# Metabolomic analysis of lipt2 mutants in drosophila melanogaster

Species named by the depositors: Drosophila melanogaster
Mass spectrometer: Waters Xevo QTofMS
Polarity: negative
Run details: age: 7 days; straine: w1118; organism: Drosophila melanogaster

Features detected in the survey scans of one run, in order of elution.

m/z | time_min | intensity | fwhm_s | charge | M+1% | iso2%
754.561 | 16.17 | 2.0e1 | 11 | - | - | -
280.235 | 16.17 | 1.8e1 | 6 | - | - | -
61.987 | 16.17 | 8.1e0 | 15 | - | - | -
945.596 | 16.17 | 6.9e0 | 6 | - | - | -
141.017 | 16.18 | 2.5e1 | 17 | - | - | -
91.005 | 16.18 | 1.6e1 | 12 | - | - | -
137.032 | 16.18 | 1.6e1 | 13 | - | - | -
202.098 | 16.18 | 1.6e1 | 8 | - | - | -
792.525 | 16.18 | 1.6e1 | 4 | - | - | -
311.298 | 16.18 | 7.1e0 | 5 | - | - | -
674.379 | 16.18 | 4.2e0 | 6 | - | - | -
835.530 | 16.19 | 1.9e1 | 3 | - | - | -
132.867 | 16.20 | 3.0e1 | 3 | - | - | -
662.441 | 16.20 | 2.8e1 | 4 | - | - | -
200.099 | 16.20 | 2.4e1 | 8 | - | - | -
505.347 | 16.20 | 1.5e1 | 4 | - | - | -
491.355 | 16.20 | 1.5e1 | 7 | - | - | -
308.227 | 16.20 | 1.1e1 | 6 | - | - | -
911.684 | 16.20 | 5.7e0 | 6 | - | - | -
101.060 | 16.20 | 5.1e0 | 6 | - | - | -
102.932 | 16.21 | 2.3e1 | 19 | - | - | -
198.859 | 16.21 | 1.0e1 | 6 | - | - | -
190.015 | 16.21 | 5.3e0 | 5 | - | - | -
686.489 | 16.21 | 5.1e0 | 4 | - | - | -
492.351 | 16.21 | 4.1e0 | 6 | - | - | -
126.998 | 16.22 | 2.8e1 | 10 | - | - | -
605.449 | 16.22 | 1.2e1 | 9 | - | - | -
945.628 | 16.22 | 1.1e1 | 8 | - | - | -
975.577 | 16.22 | 4.9e0 | 6 | - | - | -
153.869 | 16.24 | 2.1e1 | 11 | - | - | -
619.471 | 16.24 | 7.1e0 | 6 | - | - | -
91.000 | 16.25 | 1.3e1 | 8 | - | - | -
154.873 | 16.25 | 8.2e0 | 4 | - | - | -
559.299 | 16.25 | 5.1e0 | 6 | - | - | -
117.021 | 16.25 | 5.1e0 | 7 | - | - | -
798.605 | 16.26 | 2.1e1 | 10 | - | - | -
285.278 | 16.26 | 8.1e0 | 6 | - | - | -
861.556 | 16.27 | 2.4e1 | 7 | - | - | -
755.542 | 16.27 | 2.2e1 | 5 | 1 | 44 | -
842.597 | 16.27 | 6.5e0 | 5 | - | - | -
381.264 | 16.27 | 6.1e0 | 5 | - | - | -
115.075 | 16.27 | 6.1e0 | 6 | - | - | -
115.914 | 16.27 | 4.6e0 | 9 | - | - | -
202.094 | 16.28 | 1.4e1 | 10 | - | - | -
496.311 | 16.28 | 8.1e0 | 6 | - | - | -
74.940 | 16.28 | 7.2e0 | 10 | - | - | -
797.597 | 16.30 | 3.0e1 | 18 | - | - | -
892.584 | 16.30 | 2.3e1 | 6 | - | - | -
841.414 | 16.30 | 1.0e1 | 8 | - | - | -
94.925 | 16.30 | 5.2e0 | 8 | - | - | -
307.007 | 16.30 | 4.6e0 | 6 | - | - | -
787.512 | 16.31 | 2.8e1 | 6 | - | - | -
828.566 | 16.31 | 2.4e1 | 6 | 1 | 49 | -
171.944 | 16.31 | 9.4e0 | 10 | - | - | -
115.004 | 16.32 | 1.3e1 | 8 | - | - | -
200.172 | 16.32 | 1.1e1 | 6 | - | - | -
132.863 | 16.32 | 9.1e0 | 8 | - | - | -
829.541 | 16.32 | 8.0e0 | 6 | - | - | -
947.601 | 16.32 | 6.1e0 | 5 | - | - | -
619.466 | 16.33 | 1.0e1 | 6 | - | - | -
99.927 | 16.33 | 5.1e0 | 6 | - | - | -
828.580 | 16.34 | 2.6e1 | 5 | - | - | -
802.543 | 16.34 | 2.0e1 | 8 | - | - | -
755.537 | 16.34 | 1.6e1 | 5 | - | - | -
228.874 | 16.34 | 1.1e1 | 6 | - | - | -
164.023 | 16.34 | 1.1e1 | 5 | - | - | -
870.631 | 16.34 | 7.9e0 | 9 | - | - | -
753.559 | 16.35 | 2.6e1 | 22 | 1 | 50 | -
282.260 | 16.35 | 1.4e1 | 6 | - | - | -
119.035 | 16.35 | 1.4e1 | 18 | - | - | -
437.114 | 16.35 | 7.1e0 | 11 | - | - | -
597.466 | 16.37 | 2.6e1 | 5 | - | - | -
964.630 | 16.37 | 7.1e0 | 4 | - | - | -
267.014 | 16.37 | 5.1e0 | 5 | - | - | -
496.312 | 16.38 | 2.1e1 | 11 | - | - | -
135.894 | 16.38 | 2.0e1 | 25 | - | - | -
583.453 | 16.38 | 1.7e1 | 6 | - | - | -
181.070 | 16.38 | 1.4e1 | 4 | - | - | -
806.634 | 16.38 | 9.4e0 | 6 | - | - | -
989.640 | 16.38 | 6.1e0 | 7 | - | - | -
497.307 | 16.39 | 2.5e1 | 6 | - | - | -
220.081 | 16.39 | 1.5e1 | 11 | - | - | -
145.054 | 16.39 | 9.8e0 | 7 | - | - | -
519.352 | 16.39 | 9.1e0 | 5 | - | - | -
83.024 | 16.39 | 7.1e0 | 15 | - | - | -
152.872 | 16.40 | 7.1e0 | 6 | - | - | -
142.979 | 16.40 | 5.1e0 | 9 | - | - | -
91.003 | 16.41 | 2.2e1 | 7 | - | - | -
828.561 | 16.41 | 2.1e1 | 6 | - | - | -
201.857 | 16.42 | 2.7e1 | 9 | - | - | -
137.037 | 16.42 | 1.8e1 | 9 | - | - | -
105.023 | 16.42 | 6.4e0 | 5 | - | - | -
155.866 | 16.44 | 1.4e1 | 10 | - | - | -
764.569 | 16.44 | 6.8e0 | 7 | - | - | -
228.206 | 16.44 | 5.1e0 | 6 | - | - | -
119.946 | 16.44 | 4.1e0 | 6 | - | - | -
339.327 | 16.46 | 2.6e1 | 14 | - | - | -
789.484 | 16.46 | 1.1e1 | 8 | - | - | -
910.687 | 16.46 | 1.1e1 | 12 | - | - | -
87.008 | 16.46 | 4.1e0 | 5 | - | - | -
161.911 | 16.47 | 2.5e1 | 15 | - | - | -
228.871 | 16.47 | 1.5e1 | 7 | - | - | -
366.340 | 16.47 | 1.0e1 | 5 | - | - | -
483.336 | 16.47 | 9.1e0 | 8 | - | - | -
926.422 | 16.47 | 5.1e0 | 7 | - | - | -
280.240 | 16.48 | 2.0e1 | 9 | - | - | -
229.020 | 16.49 | 2.4e1 | 4 | - | - | -
231.866 | 16.49 | 2.1e1 | 8 | - | - | -
459.322 | 16.49 | 1.4e1 | 4 | - | - | -
61.989 | 16.49 | 9.4e0 | 7 | - | - | -
74.941 | 16.49 | 9.1e0 | 6 | - | - | -
841.410 | 16.49 | 7.3e0 | 8 | - | - | -
132.945 | 16.50 | 2.6e1 | 6 | - | - | -
515.393 | 16.50 | 1.2e1 | 5 | - | - | -
164.020 | 16.50 | 1.2e1 | 4 | - | - | -
501.385 | 16.50 | 9.1e0 | 3 | - | - | -
311.296 | 16.50 | 9.1e0 | 3 | - | - | -
137.890 | 16.50 | 9.0e0 | 10 | - | - | -
893.592 | 16.50 | 7.8e0 | 4 | - | - | -
987.653 | 16.52 | 9.1e0 | 11 | - | - | -
665.540 | 16.52 | 5.1e0 | 5 | - | - | -
202.855 | 16.53 | 1.4e1 | 13 | - | - | -
787.482 | 16.53 | 1.3e1 | 12 | - | - | -
133.020 | 16.53 | 1.1e1 | 4 | - | - | -
506.335 | 16.53 | 5.5e0 | 6 | - | - | -
98.939 | 16.54 | 2.9e1 | 36 | - | - | -
909.697 | 16.54 | 9.5e0 | 4 | - | - | -
87.011 | 16.54 | 9.1e0 | 8 | - | - | -
717.506 | 16.55 | 2.0e1 | 6 | - | - | -
202.094 | 16.55 | 1.1e1 | 10 | - | - | -
269.241 | 16.55 | 9.1e0 | 7 | - | - | -
227.196 | 16.56 | 2.8e1 | 9 | - | - | -
605.452 | 16.56 | 2.0e1 | 13 | - | - | -
229.024 | 16.56 | 1.8e1 | 4 | - | - | -
595.416 | 16.56 | 1.0e1 | 4 | - | - | -
365.342 | 16.58 | 1.4e1 | 5 | - | - | -
755.534 | 16.59 | 2.2e1 | 7 | - | - | -
301.238 | 16.59 | 7.5e0 | 4 | - | - | -
152.880 | 16.60 | 1.2e1 | 5 | - | - | -
157.123 | 16.60 | 5.1e0 | 5 | - | - | -
893.578 | 16.61 | 1.7e1 | 7 | - | - | -
329.270 | 16.61 | 1.1e1 | 3 | - | - | -
483.343 | 16.61 | 6.1e0 | 3 | - | - | -
227.202 | 16.62 | 1.8e1 | 7 | - | - | -
819.623 | 16.62 | 1.1e1 | 4 | - | - | -
735.461 | 16.62 | 8.2e0 | 4 | - | - | -
228.206 | 16.62 | 6.5e0 | 5 | - | - | -
115.078 | 16.62 | 3.0e0 | 10 | - | - | -
119.035 | 16.63 | 1.2e1 | 4 | - | - | -
102.958 | 16.63 | 1.2e1 | 8 | - | - | -
945.610 | 16.63 | 1.1e1 | 6 | - | - | -
171.941 | 16.63 | 9.1e0 | 6 | - | - | -
867.472 | 16.63 | 8.7e0 | 6 | - | - | -
201.859 | 16.64 | 2.7e1 | 13 | - | - | -
754.557 | 16.64 | 2.2e1 | 8 | - | - | -
229.018 | 16.64 | 1.9e1 | 13 | - | - | -
963.595 | 16.64 | 9.0e0 | 3 | - | - | -
104.953 | 16.64 | 6.1e0 | 7 | - | - | -
596.412 | 16.64 | 5.1e0 | 7 | - | - | -
843.412 | 16.64 | 3.7e0 | 5 | - | - | -
682.497 | 16.64 | 3.0e0 | 6 | - | - | -
280.236 | 16.66 | 1.5e1 | 11 | - | - | -
747.427 | 16.66 | 1.4e1 | 6 | - | - | -
228.876 | 16.66 | 1.2e1 | 7 | - | - | -
196.999 | 16.67 | 9.1e0 | 5 | - | - | -
190.015 | 16.67 | 4.1e0 | 6 | - | - | -
220.086 | 16.68 | 1.8e1 | 9 | - | - | -
308.233 | 16.68 | 1.4e1 | 8 | - | - | -
128.037 | 16.68 | 1.0e1 | 5 | - | - | -
137.038 | 16.69 | 1.7e1 | 7 | - | - | -
631.476 | 16.69 | 1.5e1 | 4 | - | - | -
105.019 | 16.69 | 1.1e1 | 12 | - | - | -
104.953 | 16.69 | 6.1e0 | 7 | - | - | -
921.541 | 16.69 | 5.1e0 | 5 | - | - | -
132.944 | 16.70 | 2.8e1 | 14 | - | - | -
849.532 | 16.70 | 2.5e1 | 5 | - | - | -
198.867 | 16.70 | 1.4e1 | 5 | - | - | -
353.346 | 16.70 | 6.1e0 | 4 | - | - | -
119.032 | 16.71 | 1.8e1 | 4 | - | - | -
606.456 | 16.71 | 1.1e1 | 15 | - | - | -
807.625 | 16.71 | 8.7e0 | 6 | - | - | -
87.044 | 16.71 | 6.1e0 | 8 | - | - | -
591.281 | 16.73 | 2.4e1 | 4 | - | - | -
805.631 | 16.73 | 1.5e1 | 10 | - | - | -
865.456 | 16.73 | 1.3e1 | 9 | - | - | -
893.559 | 16.73 | 1.2e1 | 6 | - | - | -
868.622 | 16.73 | 1.1e1 | 12 | - | - | -
121.028 | 16.73 | 7.5e0 | 4 | - | - | -
359.199 | 16.73 | 5.8e0 | 5 | - | - | -
296.071 | 16.74 | 1.2e1 | 6 | - | - | -
883.456 | 16.74 | 8.4e0 | 5 | 1 | 73 | -
117.018 | 16.74 | 5.1e0 | 16 | - | - | -
181.073 | 16.75 | 2.0e1 | 4 | - | - | -
491.359 | 16.75 | 1.4e1 | 7 | - | - | -
92.931 | 16.75 | 1.1e1 | 6 | - | - | -
161.910 | 16.77 | 1.9e1 | 8 | - | - | -
718.559 | 16.77 | 1.0e1 | 6 | - | - | -
631.490 | 16.77 | 9.1e0 | 11 | - | - | -
231.873 | 16.79 | 2.2e1 | 17 | - | - | -
850.517 | 16.79 | 2.0e1 | 6 | - | - | -
746.458 | 16.79 | 1.0e1 | 6 | - | - | -
146.980 | 16.79 | 8.7e0 | 5 | - | - | -
121.033 | 16.79 | 3.0e0 | 4 | - | - | -
753.550 | 16.80 | 2.7e1 | 11 | - | - | -
137.034 | 16.80 | 1.3e1 | 6 | - | - | -
787.468 | 16.80 | 1.3e1 | 13 | - | - | -
841.400 | 16.80 | 1.0e1 | 4 | - | - | -
748.429 | 16.80 | 8.9e0 | 4 | - | - | -
282.245 | 16.81 | 1.3e1 | 8 | - | - | -
867.641 | 16.82 | 1.7e1 | 15 | - | - | -
909.668 | 16.82 | 1.6e1 | 11 | - | - | -
329.273 | 16.82 | 1.2e1 | 5 | - | - | -
198.864 | 16.82 | 1.0e1 | 8 | - | - | -
133.013 | 16.82 | 6.6e0 | 5 | - | - | -
437.109 | 16.82 | 5.1e0 | 6 | - | - | -
253.217 | 16.83 | 3.0e1 | 18 | - | - | -
789.489 | 16.83 | 1.0e1 | 7 | - | - | -
164.019 | 16.83 | 1.0e1 | 3 | - | - | -
661.470 | 16.84 | 2.7e1 | 7 | - | - | -
868.658 | 16.84 | 9.6e0 | 8 | - | - | -
114.998 | 16.84 | 7.8e0 | 11 | - | - | -
910.692 | 16.86 | 1.2e1 | 6 | - | - | -
153.863 | 16.86 | 1.1e1 | 8 | - | - | -
401.134 | 16.86 | 5.1e0 | 9 | - | - | -
137.030 | 16.87 | 1.5e1 | 11 | - | - | -
91.000 | 16.87 | 1.4e1 | 6 | - | - | -
128.034 | 16.87 | 1.1e1 | 17 | - | - | -
329.265 | 16.87 | 1.0e1 | 6 | - | - | -
153.869 | 16.88 | 1.2e1 | 6 | - | - | -
250.877 | 16.88 | 3.0e0 | 5 | - | - | -
282.252 | 16.89 | 1.1e1 | 6 | - | - | -
789.474 | 16.89 | 1.1e1 | 4 | - | - | -
155.865 | 16.89 | 1.0e1 | 11 | - | - | -
619.458 | 16.89 | 9.1e0 | 7 | - | - | -
296.075 | 16.90 | 1.4e1 | 7 | - | - | -
152.879 | 16.90 | 1.2e1 | 4 | - | - | -
104.951 | 16.90 | 1.0e1 | 4 | - | - | -
926.401 | 16.90 | 5.1e0 | 3 | - | - | -
101.023 | 16.90 | 5.1e0 | 6 | - | - | -
143.108 | 16.90 | 4.1e0 | 9 | - | - | -
850.526 | 16.91 | 1.5e1 | 6 | - | - | -
115.004 | 16.91 | 1.5e1 | 8 | - | - | -
868.640 | 16.91 | 1.2e1 | 10 | - | - | -
87.009 | 16.91 | 1.1e1 | 13 | - | - | -
116.927 | 16.91 | 8.2e0 | 7 | - | - | -
633.342 | 16.91 | 7.1e0 | 4 | - | - | -
132.867 | 16.93 | 1.7e1 | 13 | - | - | -
90.027 | 16.93 | 1.7e1 | 6 | - | - | -
137.033 | 16.93 | 1.3e1 | 6 | - | - | -
746.429 | 16.93 | 1.3e1 | 6 | - | - | -
495.299 | 16.93 | 1.2e1 | 6 | - | - | -
184.057 | 16.93 | 6.1e0 | 7 | - | - | -
125.002 | 16.93 | 6.1e0 | 4 | - | - | -
318.017 | 16.93 | 5.1e0 | 6 | - | - | -
108.904 | 16.93 | 5.1e0 | 6 | - | - | -
197.805 | 16.93 | 4.1e0 | 5 | - | - | -
94.924 | 16.94 | 2.4e1 | 8 | - | - | -
154.874 | 16.94 | 7.0e0 | 7 | - | - | -
391.279 | 16.94 | 6.1e0 | 4 | - | - | -
92.926 | 16.95 | 2.9e1 | 6 | - | - | -
798.604 | 16.95 | 1.8e1 | 4 | - | - | -
133.015 | 16.95 | 1.6e1 | 6 | - | - | -
745.431 | 16.95 | 1.5e1 | 3 | - | - | -
202.093 | 16.97 | 2.9e1 | 8 | - | - | -
119.031 | 16.97 | 2.4e1 | 7 | - | - | -
909.697 | 16.97 | 1.3e1 | 8 | - | - | -
219.046 | 16.98 | 2.7e1 | 5 | - | - | -
742.533 | 16.98 | 2.1e1 | 7 | - | - | -
171.945 | 16.98 | 1.1e1 | 12 | - | - | -
96.959 | 16.98 | 1.0e1 | 8 | - | - | -
146.046 | 17.01 | 9.1e0 | 4 | - | - | -
125.042 | 17.02 | 2.5e1 | 4 | - | - | -
104.033 | 17.04 | 7.1e0 | 7 | - | - | -
144.974 | 17.05 | 2.3e1 | 8 | - | - | -
129.007 | 17.05 | 1.6e1 | 4 | - | - | -
381.012 | 17.08 | 1.8e1 | 3 | - | - | -
283.033 | 17.09 | 1.3e1 | 6 | - | - | -
442.984 | 17.11 | 2.4e1 | 7 | - | - | -
714.915 | 17.11 | 2.0e1 | 3 | - | - | -
554.961 | 17.11 | 1.3e1 | 5 | - | - | -
428.958 | 17.11 | 1.1e1 | 4 | - | - | -
194.956 | 17.11 | 8.1e0 | 4 | - | - | -
456.995 | 17.12 | 3.1e1 | 4 | - | - | -
192.959 | 17.12 | 2.8e1 | 7 | - | - | -
614.983 | 17.12 | 1.6e1 | 4 | - | - | -
588.918 | 17.12 | 1.4e1 | 7 | - | - | -
631.945 | 17.12 | 9.8e0 | 3 | - | - | -
602.924 | 17.13 | 2.4e1 | 6 | - | - | -
178.941 | 17.13 | 2.0e1 | 5 | - | - | -
570.952 | 17.13 | 1.0e1 | 3 | - | - | -
542.926 | 17.15 | 2.3e1 | 6 | - | - | -
388.937 | 17.15 | 1.7e1 | 3 | - | - | -
700.915 | 17.15 | 1.7e1 | 4 | - | - | -
444.936 | 17.15 | 1.6e1 | 7 | - | - | -
572.933 | 17.15 | 9.5e0 | 4 | - | - | -
243.973 | 17.16 | 2.9e1 | 3 | - | - | -
386.939 | 17.16 | 2.5e1 | 11 | - | - | -
400.950 | 17.16 | 2.4e1 | 10 | - | - | -
396.988 | 17.16 | 8.4e0 | 4 | - | - | -
530.912 | 17.17 | 9.5e0 | 6 | - | - | -
402.945 | 17.18 | 1.8e1 | 6 | - | - | -
730.926 | 17.18 | 8.1e0 | 5 | - | - | -
142.975 | 17.19 | 2.9e1 | 8 | - | - | -
370.925 | 17.19 | 2.2e1 | 3 | - | - | -
158.993 | 17.20 | 1.3e1 | 5 | - | - | -
196.985 | 17.20 | 8.1e0 | 6 | - | - | -
171.942 | 17.20 | 7.7e0 | 4 | - | - | -
159.958 | 17.22 | 2.6e1 | 8 | - | - | -
286.945 | 17.22 | 1.0e1 | 6 | - | - | -
329.953 | 17.22 | 9.1e0 | 5 | - | - | -
116.970 | 17.22 | 3.0e0 | 8 | - | - | -
404.944 | 17.23 | 1.1e1 | 6 | - | - | -
220.921 | 17.25 | 2.1e1 | 8 | - | - | -
372.922 | 17.25 | 2.0e1 | 8 | - | - | -
214.931 | 17.25 | 1.8e1 | 6 | - | - | -
156.927 | 17.25 | 1.4e1 | 7 | - | - | -
413.925 | 17.25 | 9.5e0 | 11 | - | - | -
370.918 | 17.26 | 2.2e1 | 5 | - | - | -
162.915 | 17.26 | 1.9e1 | 15 | - | - | -
314.984 | 17.26 | 1.2e1 | 6 | - | - | -
182.071 | 17.26 | 4.1e0 | 6 | - | - | -
114.939 | 17.27 | 8.1e0 | 6 | - | - | -
338.947 | 17.27 | 7.7e0 | 4 | - | - | -
512.872 | 17.27 | 5.1e0 | 4 | - | - | -
110.939 | 17.29 | 1.3e1 | 4 | - | - | -
156.923 | 17.29 | 1.3e1 | 8 | - | - | -
426.908 | 17.29 | 8.1e0 | 5 | - | - | -
610.844 | 17.29 | 5.7e0 | 6 | - | - | -
726.874 | 17.29 | 5.1e0 | 5 | - | - | -
400.958 | 17.30 | 1.7e1 | 6 | - | - | -
322.967 | 17.30 | 1.6e1 | 6 | - | - | -
160.916 | 17.32 | 2.5e1 | 9 | - | - | -
134.866 | 17.32 | 1.4e1 | 5 | - | - | -
704.854 | 17.32 | 7.6e0 | 5 | - | - | -
768.845 | 17.32 | 6.1e0 | 6 | - | - | -
202.914 | 17.33 | 1.9e1 | 7 | - | - | -
510.857 | 17.33 | 5.2e0 | 6 | - | - | -
128.956 | 17.34 | 3.1e1 | 25 | - | - | -
158.922 | 17.34 | 3.0e1 | 19 | - | - | -
380.914 | 17.34 | 4.7e0 | 5 | - | - | -
154.932 | 17.36 | 1.8e1 | 4 | - | - | -
206.902 | 17.36 | 1.5e1 | 8 | - | - | -
196.870 | 17.36 | 9.1e0 | 6 | - | - | -
200.925 | 17.36 | 7.1e0 | 6 | - | - | -
220.918 | 17.37 | 2.7e1 | 17 | - | - | -
308.963 | 17.37 | 1.4e1 | 5 | - | - | -
116.928 | 17.37 | 9.6e0 | 10 | - | - | -
217.956 | 17.38 | 1.9e1 | 6 | - | - | -
127.959 | 17.39 | 6.1e0 | 10 | - | - | -
185.959 | 17.40 | 1.5e1 | 6 | - | - | -
422.915 | 17.40 | 1.1e1 | 4 | - | - | -
208.911 | 17.42 | 8.1e0 | 5 | - | - | -
468.908 | 17.42 | 7.1e0 | 10 | - | - | -
192.963 | 17.43 | 1.3e1 | 4 | - | - | -
181.067 | 17.44 | 2.7e1 | 10 | - | - | -
132.868 | 17.44 | 2.7e1 | 10 | - | - | -
192.882 | 17.44 | 1.7e1 | 5 | - | - | -
194.963 | 17.44 | 5.1e0 | 9 | - | - | -
157.989 | 17.44 | 4.1e0 | 7 | - | - | -
692.860 | 17.45 | 3.0e0 | 6 | - | - | -
178.943 | 17.46 | 9.1e0 | 9 | - | - | -
180.864 | 17.46 | 6.1e0 | 4 | - | - | -
158.917 | 17.48 | 1.8e1 | 12 | - | - | -
394.902 | 17.48 | 5.1e0 | 6 | - | - | -
189.929 | 17.48 | 3.0e0 | 3 | - | - | -
112.987 | 17.50 | 1.5e1 | 7 | - | - | -
241.971 | 17.50 | 1.4e1 | 6 | - | - | -
136.867 | 17.50 | 1.3e1 | 6 | - | - | -
89.025 | 17.50 | 7.1e0 | 15 | - | - | -
228.954 | 17.51 | 2.3e1 | 8 | - | - | -
214.930 | 17.51 | 9.8e0 | 6 | - | - | -
192.956 | 17.53 | 1.1e1 | 10 | - | - | -
202.912 | 17.53 | 1.0e1 | 6 | - | - | -
172.834 | 17.53 | 6.1e0 | 8 | - | - | -
185.963 | 17.54 | 7.6e0 | 5 | - | - | -
132.944 | 17.55 | 1.0e1 | 8 | - | - | -
158.989 | 17.57 | 1.2e1 | 10 | - | - | -
496.848 | 17.57 | 4.1e0 | 4 | - | - | -
338.945 | 17.58 | 1.2e1 | 5 | - | - | -
374.920 | 17.58 | 1.0e1 | 7 | - | - | -
656.789 | 17.58 | 3.0e0 | 7 | - | - | -
168.944 | 17.59 | 1.3e1 | 11 | - | - | -
192.885 | 17.59 | 1.2e1 | 6 | - | - | -
178.955 | 17.59 | 4.1e0 | 8 | - | - | -
216.924 | 17.60 | 2.6e1 | 4 | - | - | -
212.935 | 17.60 | 1.1e1 | 5 | - | - | -
160.920 | 17.60 | 7.4e0 | 6 | - | - | -
308.956 | 17.60 | 6.1e0 | 6 | - | - | -
369.906 | 17.61 | 3.0e0 | 8 | - | - | -
196.875 | 17.62 | 1.1e1 | 12 | - | - | -
322.965 | 17.62 | 1.0e1 | 4 | - | - | -
102.957 | 17.62 | 7.1e0 | 4 | - | - | -
254.970 | 17.62 | 6.1e0 | 3 | - | - | -
263.031 | 17.62 | 2.0e0 | 7 | - | - | -
119.034 | 17.64 | 7.1e0 | 4 | - | - | -
124.963 | 17.67 | 7.6e0 | 5 | - | - | -
420.939 | 17.67 | 5.1e0 | 6 | - | - | -
125.037 | 17.67 | 3.0e0 | 8 | - | - | -
202.988 | 17.69 | 2.8e1 | 13 | - | - | -
322.956 | 17.69 | 1.0e1 | 5 | - | - | -
